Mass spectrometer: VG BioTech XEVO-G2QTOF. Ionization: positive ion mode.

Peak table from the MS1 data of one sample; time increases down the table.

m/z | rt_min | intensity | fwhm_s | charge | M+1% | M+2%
188.110 | 4.22 | 2.7e2 | 2 | - | - | -
395.006 | 4.23 | 3.3e2 | 0 | - | - | -
350.004 | 4.23 | 5.7e2 | 1 | - | - | -
141.957 | 4.23 | 3.1e2 | 1 | - | - | -
736.097 | 4.23 | 2.9e2 | 1 | - | - | -
226.087 | 4.23 | 3.3e2 | 1 | - | - | -
1416.250 | 4.24 | 3.8e2 | 3 | - | - | -
182.985 | 4.24 | 3.7e2 | 1 | - | - | -
1074.145 | 4.24 | 3.0e2 | 1 | - | - | -
720.121 | 4.24 | 2.6e2 | 3 | - | - | -
703.150 | 4.24 | 4.9e2 | 1 | - | - | -
736.087 | 4.24 | 4.1e2 | 1 | - | - | -
699.203 | 4.24 | 3.3e2 | 1 | - | - | -
719.114 | 4.24 | 5.1e2 | 1 | - | - | -
679.146 | 4.24 | 5.0e2 | 1 | - | - | -
527.102 | 4.24 | 6.0e2 | 2 | - | - | -
513.102 | 4.24 | 5.3e2 | 4 | - | - | -
147.044 | 4.24 | 4.8e2 | 4 | - | - | -
734.084 | 4.24 | 4.4e2 | 1 | - | - | -
380.041 | 4.24 | 4.2e2 | 2 | - | - | -
342.084 | 4.24 | 3.9e2 | 1 | - | - | -
518.136 | 4.24 | 3.4e2 | 3 | - | - | -
633.111 | 4.24 | 3.3e2 | 1 | 1 | 32 | -
721.251 | 4.24 | 2.7e2 | 1 | - | - | -
1074.160 | 4.24 | 4.0e2 | 2 | - | - | -
209.044 | 4.24 | 2.8e2 | 1 | - | - | -
1076.171 | 4.25 | 4.9e2 | 2 | 1 | 87 | -
699.194 | 4.25 | 2.8e2 | 3 | - | - | -
392.050 | 4.25 | 4.4e2 | 1 | - | - | -
231.063 | 4.25 | 3.5e2 | 1 | - | - | -
372.128 | 4.25 | 3.2e2 | 2 | - | - | -
279.095 | 4.25 | 2.6e2 | 1 | - | - | -
436.032 | 4.25 | 5.7e2 | 2 | - | - | -
545.142 | 4.25 | 3.5e2 | 1 | 1 | 56 | -
373.076 | 4.25 | 5.5e2 | 1 | - | - | -
1415.254 | 4.25 | 5.5e2 | 2 | - | - | -
386.150 | 4.25 | 4.7e2 | 1 | - | - | -
363.068 | 4.25 | 5.0e2 | 3 | - | - | -
391.063 | 4.25 | 4.1e2 | 1 | - | - | -
1415.223 | 4.25 | 3.7e2 | 1 | - | - | -
734.074 | 4.25 | 3.6e2 | 1 | - | - | -
326.062 | 4.25 | 2.9e2 | 1 | - | - | -
395.006 | 4.25 | 2.8e2 | 1 | - | - | -
171.150 | 4.25 | 2.7e2 | 1 | - | - | -
342.092 | 4.26 | 4.7e2 | 1 | - | - | -
687.179 | 4.26 | 2.6e2 | 1 | - | - | -
545.124 | 4.26 | 4.8e2 | 1 | - | - | -
698.208 | 4.26 | 4.3e2 | 1 | - | - | -
324.075 | 4.26 | 3.9e2 | 1 | - | - | -
698.185 | 4.26 | 3.9e2 | 1 | - | - | -
1076.154 | 4.26 | 3.7e2 | 1 | - | - | -
681.168 | 4.26 | 3.6e2 | 1 | 1 | 52 | -
359.111 | 4.26 | 3.3e2 | 1 | - | - | -
355.061 | 4.26 | 2.7e2 | 1 | - | - | -
737.092 | 4.26 | 3.2e2 | 2 | - | - | -
339.072 | 4.26 | 4.9e2 | 2 | - | - | -
386.138 | 4.26 | 3.3e2 | 1 | - | - | -
331.114 | 4.26 | 5.9e2 | 2 | - | - | -
350.011 | 4.26 | 5.4e2 | 1 | - | - | -
736.097 | 4.26 | 4.0e2 | 1 | - | - | -
355.066 | 4.27 | 3.9e2 | 1 | - | - | -
470.181 | 4.27 | 3.3e2 | 1 | - | - | -
229.976 | 4.27 | 5.7e2 | 2 | - | - | -
176.047 | 4.27 | 4.1e2 | 1 | - | - | -
342.082 | 4.27 | 3.9e2 | 1 | - | - | -
147.047 | 4.27 | 3.7e2 | 2 | - | - | -
545.133 | 4.27 | 3.3e2 | 1 | - | - | -
363.066 | 4.27 | 2.8e2 | 1 | - | - | -
209.048 | 4.27 | 2.6e2 | 1 | - | - | -
735.096 | 4.28 | 5.1e2 | 1 | - | - | -
392.044 | 4.28 | 5.1e2 | 3 | - | - | -
436.043 | 4.28 | 3.3e2 | 1 | - | - | -
457.108 | 4.28 | 6.1e2 | 2 | - | - | -
464.212 | 4.28 | 5.5e2 | 2 | 1 | 37 | -
182.988 | 4.28 | 3.1e2 | 2 | - | - | -
425.162 | 4.28 | 3.9e2 | 2 | - | - | -
331.115 | 4.28 | 2.9e2 | 1 | - | - | -
179.072 | 4.28 | 4.6e2 | 2 | - | - | -
441.138 | 4.29 | 4.5e2 | 2 | - | - | -
698.200 | 4.29 | 4.5e2 | 0 | - | - | -
573.276 | 4.29 | 5.3e2 | 1 | - | - | -
231.977 | 4.29 | 2.7e2 | 2 | - | - | -
199.988 | 4.29 | 2.6e2 | 1 | - | - | -
112.018 | 4.29 | 3.1e2 | 1 | - | - | -
113.962 | 4.29 | 3.0e2 | 0 | - | - | -
455.194 | 4.29 | 2.9e2 | 1 | - | - | -
517.151 | 4.29 | 2.9e2 | 1 | - | - | -
207.139 | 4.30 | 4.0e2 | 2 | - | - | -
470.182 | 4.30 | 3.2e2 | 1 | - | - | -
229.973 | 4.31 | 5.1e2 | 1 | - | - | -
383.110 | 4.31 | 4.8e2 | 3 | - | - | -
573.269 | 4.31 | 3.1e2 | 1 | - | - | -
372.129 | 4.31 | 5.5e2 | 2 | - | - | -
719.122 | 4.31 | 4.6e2 | 3 | - | - | -
384.118 | 4.31 | 2.7e2 | 1 | - | - | -
736.087 | 4.32 | 3.5e2 | 1 | - | - | -
545.129 | 4.32 | 3.2e2 | 2 | - | - | -
141.958 | 4.32 | 3.0e2 | 3 | - | - | -
336.160 | 4.32 | 2.6e2 | 1 | - | - | -
275.058 | 4.32 | 2.6e2 | 1 | - | - | -
383.117 | 4.32 | 4.8e2 | 1 | - | - | -
703.149 | 4.32 | 2.8e2 | 2 | 1 | 57 | -
395.004 | 4.32 | 5.6e2 | 2 | - | - | -
342.086 | 4.32 | 3.2e2 | 1 | - | - | -
209.046 | 4.32 | 2.6e2 | 0 | - | - | -
226.081 | 4.32 | 3.3e2 | 1 | - | - | -
734.078 | 4.32 | 6.3e2 | 3 | - | - | -
331.121 | 4.32 | 5.8e2 | 2 | - | - | -
679.147 | 4.32 | 5.3e2 | 1 | - | - | -
229.979 | 4.32 | 3.6e2 | 2 | - | - | -
649.141 | 4.32 | 3.5e2 | 1 | - | - | -
381.042 | 4.33 | 4.0e2 | 2 | - | - | -
698.199 | 4.33 | 3.3e2 | 3 | 1 | 62 | -
207.138 | 4.33 | 3.2e2 | 1 | - | - | -
397.007 | 4.33 | 3.0e2 | 1 | - | - | -
383.113 | 4.33 | 4.3e2 | 2 | - | - | -
158.003 | 4.33 | 3.0e2 | 3 | - | - | -
719.135 | 4.33 | 2.7e2 | 1 | - | - | -
391.065 | 4.33 | 2.7e2 | 2 | - | - | -
347.093 | 4.33 | 2.6e2 | 1 | - | - | -
163.038 | 4.33 | 2.6e2 | 1 | - | - | -
383.107 | 4.34 | 3.8e2 | 1 | - | - | -
176.043 | 4.34 | 2.7e2 | 2 | - | - | -
395.013 | 4.34 | 5.1e2 | 1 | - | - | -
353.169 | 4.34 | 3.4e2 | 1 | - | - | -
395.000 | 4.34 | 2.9e2 | 1 | - | - | -
236.168 | 4.35 | 2.8e2 | 1 | - | - | -
209.067 | 4.35 | 2.8e2 | 1 | - | - | -
207.137 | 4.35 | 2.6e2 | 1 | - | - | -
209.154 | 4.35 | 3.2e2 | 2 | - | - | -
279.096 | 4.35 | 2.8e2 | 2 | - | - | -
158.003 | 4.36 | 4.0e2 | 3 | - | - | -
229.973 | 4.36 | 2.7e2 | 1 | - | - | -
513.108 | 4.36 | 2.9e2 | 1 | - | - | -
559.202 | 4.36 | 2.8e2 | 2 | - | - | -
112.018 | 4.36 | 4.1e2 | 1 | - | - | -
182.984 | 4.36 | 4.5e2 | 2 | - | - | -
229.980 | 4.36 | 2.7e2 | 1 | - | - | -
649.123 | 4.37 | 3.4e2 | 1 | - | - | -
391.071 | 4.37 | 2.8e2 | 1 | - | - | -
225.073 | 4.37 | 3.3e2 | 1 | - | - | -
182.189 | 4.38 | 3.9e2 | 2 | - | - | -
141.958 | 4.38 | 3.4e2 | 2 | - | - | -
182.985 | 4.39 | 4.5e2 | 1 | - | - | -
158.002 | 4.39 | 3.3e2 | 2 | - | - | -
469.126 | 4.39 | 3.2e2 | 0 | - | - | -
679.150 | 4.40 | 2.6e2 | 1 | - | - | -
225.079 | 4.40 | 3.8e2 | 1 | - | - | -
112.019 | 4.40 | 3.4e2 | 1 | - | - | -
171.995 | 4.41 | 2.6e2 | 1 | - | - | -
186.955 | 4.41 | 5.5e2 | 1 | - | - | -
128.951 | 4.41 | 3.5e2 | 1 | - | - | -
340.084 | 4.41 | 4.6e2 | 1 | - | - | -
184.045 | 4.42 | 3.1e2 | 1 | - | - | -
180.031 | 4.42 | 3.5e2 | 2 | - | - | -
469.184 | 4.43 | 3.2e2 | 1 | - | - | -
325.060 | 4.43 | 3.0e2 | 1 | - | - | -
179.038 | 4.43 | 3.1e2 | 2 | - | - | -
339.078 | 4.43 | 2.6e2 | 1 | - | - | -
469.174 | 4.43 | 3.2e2 | 1 | - | - | -
208.066 | 4.43 | 2.9e2 | 1 | - | - | -
340.080 | 4.44 | 4.8e2 | 2 | - | - | -
141.957 | 4.44 | 2.6e2 | 1 | - | - | -
199.990 | 4.44 | 2.7e2 | 3 | - | - | -
154.989 | 4.45 | 3.7e2 | 1 | - | - | -
648.129 | 4.45 | 4.2e2 | 1 | - | - | -
559.198 | 4.45 | 4.7e2 | 2 | 1 | 37 | -
317.053 | 4.45 | 4.8e2 | 1 | - | - | -
208.070 | 4.46 | 3.0e2 | 1 | - | - | -
127.041 | 4.46 | 2.6e2 | 2 | - | - | -
133.101 | 4.46 | 5.6e2 | 1 | - | - | -
112.016 | 4.46 | 3.6e2 | 1 | - | - | -
559.218 | 4.46 | 2.6e2 | 1 | - | - | -
236.170 | 4.46 | 2.7e2 | 1 | - | - | -
541.191 | 4.46 | 2.8e2 | 2 | - | - | -
209.155 | 4.47 | 5.5e2 | 1 | - | - | -
647.142 | 4.47 | 5.4e2 | 1 | - | - | -
209.157 | 4.47 | 5.4e2 | 1 | - | - | -
141.959 | 4.47 | 4.2e2 | 2 | - | - | -
158.004 | 4.47 | 3.8e2 | 3 | - | - | -
231.054 | 4.47 | 3.0e2 | 2 | - | - | -
199.990 | 4.47 | 2.7e2 | 1 | - | - | -
317.058 | 4.47 | 2.9e2 | 1 | - | - | -
237.117 | 4.48 | 4.3e2 | 1 | - | - | -
199.989 | 4.50 | 3.2e2 | 2 | - | - | -
182.986 | 4.51 | 3.6e2 | 2 | - | - | -
231.051 | 4.51 | 2.7e2 | 1 | - | - | -
209.157 | 4.52 | 3.6e2 | 2 | - | - | -
127.042 | 4.52 | 2.7e2 | 1 | - | - | -
159.963 | 4.52 | 2.7e2 | 0 | - | - | -
158.002 | 4.52 | 3.4e2 | 2 | - | - | -
161.095 | 4.52 | 3.1e2 | 0 | - | - | -
112.019 | 4.52 | 2.7e2 | 1 | - | - | -
472.165 | 4.53 | 2.7e2 | 1 | - | - | -
209.155 | 4.53 | 5.2e2 | 1 | - | - | -
502.170 | 4.53 | 3.6e2 | 2 | - | - | -
520.202 | 4.53 | 2.7e2 | 1 | - | - | -
112.017 | 4.54 | 4.4e2 | 0 | - | - | -
472.157 | 4.54 | 5.0e2 | 1 | - | - | -
171.145 | 4.54 | 2.9e2 | 1 | - | - | -
